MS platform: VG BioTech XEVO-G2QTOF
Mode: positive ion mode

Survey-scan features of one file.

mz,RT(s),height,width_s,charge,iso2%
553.248,321,2.3e2,4,-,-
139.076,321,1.6e2,6,-,-
170.082,321,1.5e2,7,-,-
487.268,321,1.3e2,6,-,-
549.223,322,2.4e2,8,-,-
299.161,322,1.9e2,4,-,-
351.157,322,1.7e2,5,-,-
381.142,322,1.5e2,5,-,-
547.209,323,3.9e2,4,-,-
720.341,323,1.5e2,7,1,-
533.204,323,1.4e2,5,-,-
397.132,323,2.7e2,3,-,-
608.288,323,1.5e2,5,-,-
472.288,323,1.4e2,3,-,-
342.151,324,3.7e2,5,-,-
424.302,325,2.7e2,7,-,-
459.312,325,2.4e2,5,-,-
483.309,325,1.4e2,7,-,-
163.036,325,1.3e2,7,-,-
155.106,326,2.1e2,9,-,-
422.203,326,2.0e2,5,-,-
813.458,326,1.3e2,3,-,-
619.266,326,1.3e2,8,-,-
163.039,326,1.2e2,9,-,-
130.966,327,2.6e2,10,-,-
405.287,327,2.0e2,7,-,-
577.301,327,1.7e2,7,-,-
409.265,329,1.9e2,4,-,-
569.236,329,1.8e2,4,-,-
443.325,329,1.7e2,5,-,-
471.273,330,3.0e2,8,-,-
406.190,330,2.0e2,3,-,-
553.231,330,1.6e2,4,-,-
285.185,330,1.9e2,8,-,-
171.103,330,1.8e2,7,-,-
439.274,330,1.6e2,6,-,-
552.235,331,2.5e2,9,-,-
433.236,331,1.4e2,8,-,-
550.212,331,1.2e2,9,-,-
567.228,332,3.5e2,7,-,-
431.212,332,2.3e2,9,-,-
529.190,332,2.0e2,9,-,-
1071.485,332,1.3e2,8,-,-
381.146,332,1.3e2,5,-,-
1104.472,333,3.6e2,6,-,-
574.275,333,3.3e2,8,-,-
525.266,333,2.1e2,7,-,-
151.076,333,1.9e2,10,-,-
469.256,334,2.8e2,7,-,-
1185.439,334,2.6e2,7,-,-
281.152,334,2.2e2,7,-,-
566.230,334,2.0e2,8,-,-
1067.449,334,1.9e2,5,-,-
107.085,334,1.8e2,7,-,-
586.220,337,3.6e2,7,-,-
431.218,337,3.1e2,7,-,-
433.329,338,1.2e2,7,-,-
639.174,338,1.5e2,3,-,-
229.184,338,1.2e2,3,-,-
405.280,339,3.7e2,3,-,-
483.312,339,3.0e2,2,-,-
441.294,339,2.8e2,1,-,-
760.350,339,2.4e2,3,-,-
613.253,339,1.5e2,2,-,-
169.976,340,2.0e2,4,-,-
576.302,340,2.7e2,3,-,-
187.059,341,1.8e2,4,-,-
159.963,341,1.4e2,2,-,-
443.313,341,3.1e2,2,-,-
594.228,341,1.5e2,2,-,-
737.327,341,1.2e2,4,-,-
406.194,341,1.9e2,2,-,-
225.147,341,1.2e2,2,-,-
407.289,341,2.7e2,4,-,-
139.112,341,2.5e2,7,-,-
142.121,341,2.4e2,1,-,-
425.304,341,2.0e2,5,-,-
565.205,341,1.6e2,2,-,-
609.168,341,1.4e2,2,-,-
277.223,341,1.4e2,3,-,-
110.020,341,3.3e2,6,-,-
205.067,341,2.4e2,2,-,-
406.210,341,2.2e2,2,-,-
186.955,341,1.6e2,12,-,-
111.520,341,1.6e2,1,-,-
425.298,342,3.3e2,2,-,-
485.238,342,2.8e2,3,-,-
182.984,342,2.0e2,3,-,-
459.163,342,1.8e2,2,-,-
171.104,342,1.4e2,3,-,-
610.174,342,1.2e2,3,-,-
533.206,342,2.0e2,2,-,-
299.160,342,1.6e2,2,-,-
163.037,342,1.4e2,5,-,-
525.278,342,1.4e2,4,-,-
157.123,342,1.2e2,5,-,-
551.227,342,3.9e2,5,-,-
553.236,342,1.2e2,2,-,-
325.113,342,3.3e2,2,-,-
145.049,342,2.0e2,2,-,-
127.038,342,1.6e2,5,-,-
535.225,343,3.0e2,4,-,-
365.140,343,2.7e2,4,1,-
128.948,343,2.3e2,3,-,-
407.301,343,1.5e2,2,-,-
549.323,343,2.8e2,2,-,-
548.319,343,2.7e2,1,-,-
596.387,343,2.2e2,4,-,-
703.325,343,2.2e2,4,-,-
583.237,343,2.0e2,4,-,-
169.975,343,1.5e2,4,-,-
767.411,343,1.6e2,1,-,-
183.137,343,1.3e2,3,-,-
405.274,344,3.4e2,4,-,-
707.362,344,2.7e2,4,1,23
443.324,344,1.5e2,2,-,-
471.259,344,1.4e2,3,-,-
211.135,344,1.3e2,7,-,-
784.405,344,3.1e2,3,-,-
784.438,344,1.6e2,4,-,-
439.273,344,1.6e2,5,-,-
90.506,344,1.3e2,3,-,-
451.245,346,4.0e2,6,-,-
153.128,346,1.8e2,5,-,-
576.300,346,2.4e2,4,-,-
805.356,346,1.4e2,4,-,-
139.988,346,1.7e2,2,-,-
558.288,346,1.5e2,4,-,-
148.058,346,1.1e2,3,-,-
471.270,347,1.3e2,2,-,-
186.957,347,2.0e2,4,-,-
130.965,347,1.6e2,10,-,-
439.282,348,3.0e2,8,-,-
452.241,349,3.2e2,10,-,-
1188.453,349,3.0e2,4,-,-
630.294,349,2.9e2,11,-,-
532.323,349,2.4e2,8,-,-
624.205,349,2.3e2,11,-,-
513.196,350,3.5e2,9,-,-
1160.960,350,3.4e2,6,-,-
319.188,350,3.0e2,9,-,-
999.463,350,2.9e2,6,-,-
95.086,350,2.4e2,9,-,-
125.059,350,2.2e2,8,-,-
382.133,350,2.0e2,9,-,-
142.123,350,1.9e2,7,-,-
975.551,350,1.6e2,9,-,-
736.319,350,1.6e2,9,-,-
169.120,350,1.2e2,10,-,-
471.279,350,1.2e2,9,-,-
151.072,352,3.6e2,10,-,-
1056.511,352,1.7e2,8,-,-
992.547,352,1.4e2,9,-,-
109.067,352,1.2e2,8,-,-
1091.490,355,3.9e2,9,-,-
623.204,355,3.4e2,9,-,-
107.084,355,3.0e2,7,-,-
624.192,356,2.2e2,11,-,-
279.234,358,1.2e2,3,-,-
171.133,358,1.2e2,3,-,-
467.251,359,1.1e2,4,-,-
128.951,359,1.9e2,4,-,-
153.128,359,2.1e2,9,-,-
223.169,359,1.2e2,4,-,-
163.037,360,1.6e2,6,-,-
147.933,360,1.2e2,5,-,-
549.210,360,2.6e2,4,-,-
158.004,360,1.7e2,5,-,-
569.228,360,2.6e2,3,-,-
184.988,362,1.9e2,4,-,-
171.992,362,1.7e2,5,-,-
111.519,362,1.3e2,3,-,-
546.308,362,2.6e2,4,-,-
291.606,362,1.1e2,5,-,-
110.019,362,3.0e2,6,-,-
1043.474,362,2.0e2,2,-,-
317.175,362,1.9e2,1,-,-
449.238,362,1.7e2,5,-,-
102.034,362,1.5e2,3,-,-
381.135,363,3.7e2,5,1,-
1043.443,363,1.4e2,2,-,-
533.213,363,1.2e2,7,-,-
549.321,363,2.2e2,3,-,-
211.132,364,1.2e2,2,-,-
537.257,364,1.2e2,4,-,-
551.228,364,2.0e2,1,-,-
558.283,364,1.8e2,4,-,-
560.300,364,1.6e2,2,-,-
558.299,365,1.9e2,2,-,-
169.968,365,1.1e2,1,-,-
153.124,365,1.9e2,4,-,-
171.146,365,1.5e2,1,-,-
149.931,365,1.4e2,6,-,-
163.040,366,2.1e2,9,-,-
486.266,366,1.6e2,2,-,-
186.979,366,1.4e2,7,-,-
142.122,366,2.6e2,11,-,-
113.018,366,1.4e2,1,-,-
109.101,366,1.3e2,1,-,-
90.506,366,2.0e2,2,-,-
